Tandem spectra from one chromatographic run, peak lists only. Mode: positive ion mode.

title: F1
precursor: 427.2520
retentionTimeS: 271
productMz: [427.2510, 410.3886, 340.3567, 329.1479, 322.9034, 261.0796, 247.0658, 179.0011, 164.9857, 162.9607, 101.1191, 101.1085, 100.1130, 88.1152, 59.0682]
height: [1000, 42, 6, 22, 6, 43, 130, 286, 119, 18, 21, 7, 44, 19, 24]

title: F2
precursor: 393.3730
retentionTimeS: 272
productMz: [393.3746, 351.2105, 310.1792, 310.1586, 292.1803, 281.1685, 280.1756, 279.1515, 266.1521, 263.1378, 262.1561, 169.0382, 168.0430, 168.0330, 167.0293, 151.0288, 150.0263, 149.0238, 114.1350, 113.1354, 109.1021, 100.1165, 81.0693, 71.0924, 67.0560, 57.0740]
height: [715, 66, 50, 50, 24, 142, 200, 47, 34, 23, 34, 146, 46, 116, 64, 556, 981, 1000, 79, 26, 265, 137, 25, 30, 101, 29]

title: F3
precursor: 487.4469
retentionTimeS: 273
productMz: [487.4519, 469.3666, 427.2406, 402.2818, 187.1481, 137.0997, 100.1139, 97.0770, 89.1145, 88.1142, 85.0665, 59.0623]
height: [743, 1000, 92, 178, 61, 104, 33, 207, 104, 132, 20, 541]

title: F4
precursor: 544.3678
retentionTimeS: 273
productMz: [544.3630, 484.1359, 479.2802, 227.0131, 225.0037, 104.1095, 100.1126, 55.0632]
height: [1000, 43, 21, 15, 44, 20, 282, 15]

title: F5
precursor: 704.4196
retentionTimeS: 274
productMz: [704.4203, 644.3182, 644.2947, 617.2015, 617.1741, 605.3139, 399.1534]
height: [401, 33, 107, 35, 60, 1000, 22]

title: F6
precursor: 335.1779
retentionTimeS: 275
productMz: [335.1772, 293.1924, 283.1465, 281.1432, 279.1175, 276.2165, 276.1204, 271.2241, 271.2019, 256.9701, 252.2004, 252.1695, 252.1410, 243.1693, 225.0718, 223.0542, 223.0468, 215.1459, 213.1631, 205.0789, 205.0364, 193.0445, 159.0819, 149.0256, 127.0858, 100.1179, 84.0824, 57.0724]
height: [1000, 121, 85, 84, 160, 33, 67, 99, 82, 161, 112, 48, 16, 165, 45, 158, 30, 118, 118, 58, 29, 98, 76, 141, 11, 20, 65, 38]

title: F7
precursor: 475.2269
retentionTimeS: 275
productMz: [475.2274, 419.2674, 419.1665, 418.1642, 417.1641, 417.1498, 363.1795, 363.1083, 362.2065, 362.1100, 362.0941, 307.0391, 231.0154, 230.0100, 229.0008, 215.1394, 165.0274, 149.1275, 149.0230, 148.1201, 148.0260, 147.1191, 147.0212]
height: [689, 24, 1000, 284, 27, 55, 24, 60, 33, 28, 40, 32, 26, 21, 33, 23, 27, 21, 21, 20, 27, 26, 78]

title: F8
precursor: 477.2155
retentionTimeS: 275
productMz: [417.1602, 361.0983, 343.0857, 335.1776, 305.0358, 279.1158, 271.2050, 243.1758, 223.0511, 215.1433, 213.1642, 193.0407, 159.0798]
height: [1000, 382, 22, 524, 131, 253, 169, 39, 153, 90, 32, 22, 29]

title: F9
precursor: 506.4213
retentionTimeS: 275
productMz: [489.2224, 471.2222, 446.3441, 433.1264, 418.3821, 407.3542, 377.1025, 377.0832, 361.3488, 324.2230, 321.0254, 227.2070, 147.0238, 116.1091, 100.1144, 88.1133, 88.0761]
height: [379, 27, 157, 77, 76, 706, 72, 192, 71, 45, 200, 56, 75, 27, 62, 1000, 496]

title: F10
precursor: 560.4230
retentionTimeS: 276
productMz: [560.4213, 473.3129, 417.2483, 417.1517, 361.1959, 100.1151, 88.1130, 88.0800, 83.0821]
height: [1000, 141, 64, 75, 94, 10, 294, 65, 10]

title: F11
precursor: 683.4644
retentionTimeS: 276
productMz: [623.3160, 622.3152, 621.3150, 567.2540, 566.2537, 511.1912, 510.1908, 509.1891, 455.1280, 454.1265]
height: [1000, 156, 39, 125, 52, 114, 74, 28, 22, 22]

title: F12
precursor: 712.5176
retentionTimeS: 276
productMz: [694.3953, 694.3721, 694.3494, 652.1228, 644.3021, 624.3199, 621.3251, 621.2948, 565.2523, 215.1438, 90.1195, 90.0846, 89.1244, 89.1152, 89.0801, 88.1121, 88.0798, 88.0745, 74.0630]
height: [227, 744, 259, 366, 73, 143, 1000, 449, 204, 84, 136, 54, 81, 392, 54, 666, 54, 161, 49]

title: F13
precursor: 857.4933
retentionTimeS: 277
productMz: [857.4844, 797.4277, 797.2767, 741.3754, 737.2550, 643.2917, 579.2648, 579.2345, 547.2498, 361.0970, 318.0886, 275.0812, 237.2302, 237.1649, 237.1407, 237.1240, 237.1113, 236.1416, 219.1751, 184.0835, 184.0714]
height: [1000, 752, 112, 29, 65, 187, 125, 43, 19, 76, 80, 78, 16, 42, 21, 25, 27, 41, 46, 19, 24]

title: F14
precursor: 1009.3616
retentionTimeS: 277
productMz: [949.1888, 643.3101, 643.2753, 639.3533, 639.3301, 638.3652, 638.3348, 622.3133, 622.2921, 621.3120, 389.2388, 389.2152, 389.1915, 388.2106, 345.0167, 344.9516]
height: [362, 223, 223, 74, 148, 74, 371, 1000, 305, 683, 58, 231, 58, 347, 454, 218]

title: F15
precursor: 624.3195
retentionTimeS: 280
productMz: [624.3203, 622.3208, 568.2567, 567.2538, 512.1945, 511.1922, 510.1867, 509.1855, 456.1333, 455.1293, 454.1306, 436.1682, 435.1593, 399.0728, 398.0673, 338.1897, 337.1861, 336.1817, 335.1790, 299.1217, 282.1223, 281.1214, 280.1191, 279.1124, 273.2112, 272.2094, 271.2029, 226.0608, 225.0568, 224.0555, 223.0518, 216.1470, 215.1419]
height: [1000, 6, 163, 41, 193, 117, 27, 5, 40, 44, 18, 9, 6, 9, 5, 11, 21, 23, 9, 6, 11, 18, 18, 13, 12, 19, 7, 6, 18, 23, 20, 5, 5]

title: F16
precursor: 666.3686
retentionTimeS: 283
productMz: [666.3669, 621.3094, 565.2473, 509.1841, 453.1230, 433.1535, 335.1771]
height: [875, 1000, 99, 122, 29, 26, 23]

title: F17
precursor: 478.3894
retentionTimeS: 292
productMz: [418.1635, 336.1808, 280.1278, 279.1207, 88.1136, 88.0764, 59.0634]
height: [25, 46, 23, 23, 1000, 310, 30]

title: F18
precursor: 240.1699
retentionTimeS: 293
productMz: [240.1677, 223.1715, 223.1255, 223.1137, 198.1299, 198.0832, 197.0982, 195.1198, 180.9753, 180.1186, 177.1062, 170.0905, 164.0741, 157.0977, 156.0751, 155.1239, 149.0275, 149.0179, 127.0866, 111.0566, 105.0326, 88.1145, 85.0407, 84.0824, 73.0325, 59.0494]
height: [391, 34, 68, 68, 320, 85, 21, 117, 102, 20, 61, 30, 58, 76, 142, 113, 214, 37, 1000, 80, 93, 21, 399, 139, 91, 35]

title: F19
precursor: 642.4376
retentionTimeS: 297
productMz: [642.4392, 625.4684, 625.4058, 625.3209, 601.4606, 601.4396, 589.4931, 569.2562, 512.2110, 507.4085, 505.3465, 385.2951, 351.2606, 119.0833, 105.0705, 100.1119]
height: [1000, 87, 849, 253, 40, 139, 52, 26, 24, 24, 85, 111, 20, 18, 74, 32]

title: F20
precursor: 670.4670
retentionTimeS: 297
productMz: [670.4725, 653.5129, 653.4553, 635.5310, 625.4189, 625.3987, 585.4922, 519.3655, 501.3573, 385.2919, 337.2665, 239.2441, 239.2237, 119.0867, 105.0722, 88.1132]
height: [1000, 17, 702, 85, 76, 41, 16, 352, 136, 253, 25, 68, 42, 127, 28, 19]

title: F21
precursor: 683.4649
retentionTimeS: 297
productMz: [683.4559, 666.4373, 625.4943, 623.4404, 623.4219, 623.3145, 623.2704, 623.1811, 622.3162, 622.2809, 584.4766, 584.3760, 567.2610, 567.2375, 566.2379, 563.2962, 510.1878, 219.1721, 59.0631]
height: [1000, 26, 26, 64, 25, 525, 134, 210, 64, 38, 49, 37, 49, 24, 36, 12, 46, 30, 50]

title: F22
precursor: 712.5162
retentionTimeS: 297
productMz: [712.5129, 677.5085, 652.1173, 621.3008, 616.1715, 595.4433, 119.0887, 88.1122, 88.0722, 74.1003]
height: [1000, 20, 106, 19, 19, 37, 17, 32, 21, 23]

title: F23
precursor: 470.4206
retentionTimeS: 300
productMz: [453.4494, 453.3803, 453.3397, 452.3906, 435.4513, 435.4130, 412.3283, 410.3689, 393.2523, 387.2098, 383.3278, 284.1754, 283.1758, 101.1070, 100.1133, 88.1139, 88.0743, 83.0851]
height: [57, 199, 227, 85, 56, 56, 108, 90, 79, 53, 44, 45, 67, 54, 1000, 207, 173, 20]

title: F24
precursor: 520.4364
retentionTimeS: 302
productMz: [503.3167, 460.3811, 437.2229, 433.3271, 433.1656, 421.2315, 404.3622, 368.2819, 357.2457, 221.1450, 184.0755, 177.0987, 135.0836, 133.0873, 102.1282, 100.1127, 89.0619, 88.1141, 88.0776, 70.0727]
height: [439, 30, 39, 39, 39, 38, 75, 54, 35, 28, 127, 99, 33, 86, 28, 178, 26, 1000, 461, 23]

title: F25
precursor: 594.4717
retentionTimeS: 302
productMz: [594.4727, 495.3802, 495.1132, 487.0569, 477.3846, 463.3607, 399.2880, 376.2567, 319.2252, 165.0957, 100.1123, 83.0844, 59.0635]
height: [1000, 38, 19, 76, 9, 46, 9, 17, 15, 22, 226, 41, 10]

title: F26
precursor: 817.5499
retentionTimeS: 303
productMz: [817.5572, 800.5154, 799.5747, 759.5699, 757.5604, 757.5264, 744.4514, 713.4891, 697.5381, 697.5164, 688.3943, 632.3315, 614.3251, 576.2711, 526.2895, 503.2959, 475.2517, 470.2247, 444.2184, 416.1817, 219.1734, 184.0739, 163.1111]
height: [1000, 32, 9, 16, 12, 27, 90, 61, 10, 13, 392, 193, 15, 122, 11, 29, 16, 30, 16, 9, 60, 41, 44]

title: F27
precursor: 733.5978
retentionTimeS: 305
productMz: [733.5979, 675.5446, 184.0732]
height: [163, 1000, 271]

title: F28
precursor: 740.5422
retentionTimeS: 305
productMz: [722.5081, 721.5171, 720.5065, 719.4959, 709.5058, 699.5335, 698.5334, 697.5249, 682.5258, 681.5641, 681.4805, 681.4606, 681.4379, 680.5458, 680.4717, 653.5025, 653.4457, 641.4912, 641.4376, 639.4587, 639.4349, 638.4639, 638.4423, 621.4791, 618.4138, 616.4011, 557.4744, 557.3982, 519.3564, 515.4553, 514.4608, 467.3650, 228.0404, 184.0715, 104.1095, 88.1130]
height: [224, 83, 155, 62, 41, 183, 1000, 954, 181, 131, 131, 33, 50, 353, 30, 49, 82, 68, 39, 204, 75, 186, 259, 48, 57, 131, 91, 76, 35, 50, 212, 33, 48, 110, 33, 33]

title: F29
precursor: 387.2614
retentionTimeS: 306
productMz: [357.7557, 357.2491, 348.7521, 348.2407, 328.0790, 327.0775, 304.1273, 264.2621, 239.1467, 236.2400, 222.0205, 215.1334, 184.0659, 173.1288, 162.9449, 104.1051, 59.0645]
height: [85, 1000, 32, 292, 38, 134, 22, 58, 26, 62, 82, 37, 52, 115, 144, 22, 59]

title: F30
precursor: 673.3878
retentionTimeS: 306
productMz: [615.1923, 614.1935, 574.4489, 574.4180, 574.3847, 560.0883, 184.0752]
height: [1000, 88, 43, 363, 128, 126, 331]

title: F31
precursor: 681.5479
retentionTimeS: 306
productMz: [681.5495, 679.3605, 664.4411, 622.4771, 622.3526, 621.3109, 608.3956, 565.2518, 509.1693, 498.4885, 474.4731, 468.4796, 59.0627]
height: [1000, 7, 10, 300, 9, 86, 11, 12, 8, 137, 14, 15, 7]

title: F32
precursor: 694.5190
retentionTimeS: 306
productMz: [694.5186, 692.3240, 665.0087, 664.9807, 664.9599, 654.4194, 635.4509, 628.3762, 579.5388, 492.4797, 474.4688, 448.7868, 445.3594, 419.2445, 407.2509, 280.2631, 252.2336, 236.2371, 100.1154, 74.0983]
height: [1000, 26, 17, 44, 11, 37, 5, 5, 221, 83, 71, 34, 6, 9, 7, 16, 6, 10, 6, 13]

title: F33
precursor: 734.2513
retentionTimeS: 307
productMz: [734.2480, 676.5433, 675.5483, 674.2272, 638.1644, 616.1759, 184.0727]
height: [87, 312, 42, 204, 25, 1000, 83]

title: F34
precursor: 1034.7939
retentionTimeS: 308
productMz: [1034.7914, 1004.6042, 1003.6180, 698.5309, 697.5684, 697.5503, 697.5287, 697.5064, 644.2739, 643.2845, 638.4734, 638.4493, 514.4399, 413.3934]
height: [1000, 68, 91, 73, 47, 101, 539, 379, 54, 18, 18, 199, 122, 44]

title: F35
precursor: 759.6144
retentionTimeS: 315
productMz: [759.6104, 701.5587, 184.0734]
height: [178, 1000, 257]

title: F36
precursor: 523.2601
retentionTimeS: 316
productMz: [523.2644, 215.0799, 159.0803, 159.0187, 145.0619, 144.0582, 141.0679, 133.1017, 133.0591, 131.0853, 131.0478, 117.0650, 115.0541, 107.0486]
height: [1000, 53, 301, 101, 24, 27, 19, 7, 20, 76, 36, 9, 12, 51]

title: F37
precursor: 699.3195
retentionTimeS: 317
productMz: [697.5144, 654.4595, 640.4671, 639.1964, 639.1581, 595.1761, 522.1351, 516.4759, 415.2847, 385.2881, 340.2663, 184.0743, 184.0627, 120.0911, 119.0828]
height: [94, 439, 359, 269, 1000, 309, 270, 326, 72, 174, 65, 185, 32, 78, 204]

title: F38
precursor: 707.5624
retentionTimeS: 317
productMz: [707.5691, 648.4953, 524.5040, 518.4950, 500.4850, 494.5016, 494.4844]
height: [1000, 231, 101, 11, 11, 12, 8]

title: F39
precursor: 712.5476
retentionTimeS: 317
productMz: [710.2477, 710.2289, 701.5571, 701.4879, 700.5004, 683.0078, 664.4700, 653.4372, 540.4703, 518.4940, 184.0733, 59.0625]
height: [22, 37, 1000, 31, 38, 32, 353, 66, 233, 69, 474, 69]

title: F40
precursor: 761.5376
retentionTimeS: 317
productMz: [761.5375, 731.5225, 723.5360, 703.5664, 702.5601, 701.9907, 664.4714, 616.1710, 540.4724, 472.7909, 186.0764, 185.0770, 184.0721]
height: [222, 72, 137, 1000, 165, 31, 46, 82, 35, 20, 27, 59, 214]

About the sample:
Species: Homo sapiens
Clinical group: scleroderma, low risk of PAH
Material: plasma
Method: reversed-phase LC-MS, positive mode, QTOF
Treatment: peak exercise
Data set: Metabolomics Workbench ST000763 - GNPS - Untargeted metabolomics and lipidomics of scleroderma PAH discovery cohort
